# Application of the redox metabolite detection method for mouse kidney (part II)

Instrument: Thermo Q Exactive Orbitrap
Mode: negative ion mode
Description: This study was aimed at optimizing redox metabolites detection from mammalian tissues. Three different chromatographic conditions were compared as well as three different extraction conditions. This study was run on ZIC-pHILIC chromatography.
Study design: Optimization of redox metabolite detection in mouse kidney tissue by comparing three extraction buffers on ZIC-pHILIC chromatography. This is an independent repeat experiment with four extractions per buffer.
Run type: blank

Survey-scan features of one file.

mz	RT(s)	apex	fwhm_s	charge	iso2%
157.050	38	1.3e6	58	-	-
219.114	38	1.3e6	102	-	-
242.103	40	9.6e5	101	-	-
239.130	41	7.6e5	6	1	-
183.102	41	7.3e5	103	-	-
219.175	43	3.7e6	103	-	-
94.981	44	4.8e6	6	-	-
87.045	49	5.2e6	12	-	-
189.096	49	6.0e5	92	-	-
239.140	50	4.2e7	102	1	1
94.981	50	5.0e6	6	-	-
307.166	50	3.2e6	89	1	-
342.135	50	5.6e5	82	-	-
85.029	53	1.7e7	19	-	-
367.188	53	7.7e5	88	-	-
225.124	53	6.8e5	79	-	-
187.061	54	5.1e5	102	-	-
102.056	57	4.9e6	10	-	-
331.267	57	7.3e5	96	-	-
220.179	59	7.2e5	103	-	-
127.076	59	4.7e5	103	-	-
276.124	63	9.3e5	93	-	-
111.020	65	3.6e6	13	-	-
386.182	66	1.0e6	89	-	-
102.056	68	5.4e6	7	-	-
330.171	68	3.0e6	89	-	-
328.155	68	1.9e6	89	-	-
263.148	68	8.0e5	84	-	-
244.119	68	7.5e5	80	-	-
262.145	70	4.7e6	101	-	-
189.077	70	7.1e5	100	-	-
329.159	70	4.8e5	76	-	-
87.045	72	5.1e6	4	-	-
111.020	72	3.9e6	17	1	-
476.259	72	8.0e5	68	-	-
475.256	75	2.7e6	74	-	-
381.203	75	1.6e6	86	-	-
123.902	75	6.6e5	50	-	-
398.202	78	4.6e5	88	-	-
239.131	79	7.6e5	4	-	-
87.045	84	4.8e6	12	-	-
85.029	85	1.7e7	6	-	-
254.103	85	5.4e5	93	1	-
94.981	86	5.3e6	10	-	-
111.020	86	3.6e6	7	-	-
311.161	88	6.8e5	34	-	-
185.112	89	5.5e5	103	-	-
102.056	91	5.2e6	15	-	-
94.981	91	5.1e6	6	-	-
325.156	91	2.2e6	93	-	-
239.112	91	5.9e5	91	-	-
331.174	94	7.5e5	89	-	-
85.029	97	2.0e7	12	-	-
135.971	98	9.5e5	102	-	-
111.020	100	5.8e6	6	-	-
256.236	100	1.1e6	34	-	-
325.184	100	9.3e5	36	-	-
254.070	100	6.6e5	25	-	-
326.159	100	5.5e5	84	-	-
236.141	100	5.3e5	19	-	-
300.120	100	5.0e5	19	-	-
86.000	101	5.4e5	10	-	-
85.029	102	2.9e7	6	-	-
135.945	102	6.6e6	12	-	-
137.940	102	2.7e6	15	-	-
221.129	102	5.1e5	89	-	-
339.200	102	5.0e5	19	-	-
244.134	102	4.7e5	50	-	-
275.129	104	9.5e5	89	-	-
237.114	105	7.3e5	82	-	-
167.053	105	5.1e5	10	-	-
166.054	107	6.1e7	102	1	4
85.029	107	3.0e7	4	-	-
87.045	107	8.7e6	10	-	-
377.142	107	2.3e6	66	-	-
397.198	107	2.1e6	89	-	-
170.101	107	1.1e6	89	-	-
448.212	107	1.0e6	87	-	-
238.122	107	9.6e5	89	-	-
110.025	107	7.7e5	19	-	-
300.145	107	7.4e5	89	-	-
196.098	107	6.0e5	17	-	-
182.964	107	5.5e5	73	-	-
390.204	107	5.3e5	34	1	-
200.093	107	4.8e5	28	-	-
327.171	107	4.6e5	93	-	-
279.233	108	7.2e5	71	-	-
282.252	108	6.7e5	71	-	-
198.077	108	4.6e5	92	-	-
250.037	110	4.8e5	23	-	-
206.047	111	1.0e6	87	-	-
135.945	123	2.6e8	6	-	-
85.029	123	6.1e7	6	1	-
117.056	123	2.7e7	7	-	-
94.981	123	2.2e7	6	-	-
102.056	123	1.7e7	7	1	-
87.045	123	1.6e7	7	1	-
139.938	123	1.5e7	6	-	-
111.020	123	1.3e7	7	1	-
131.036	123	4.5e6	6	-	-
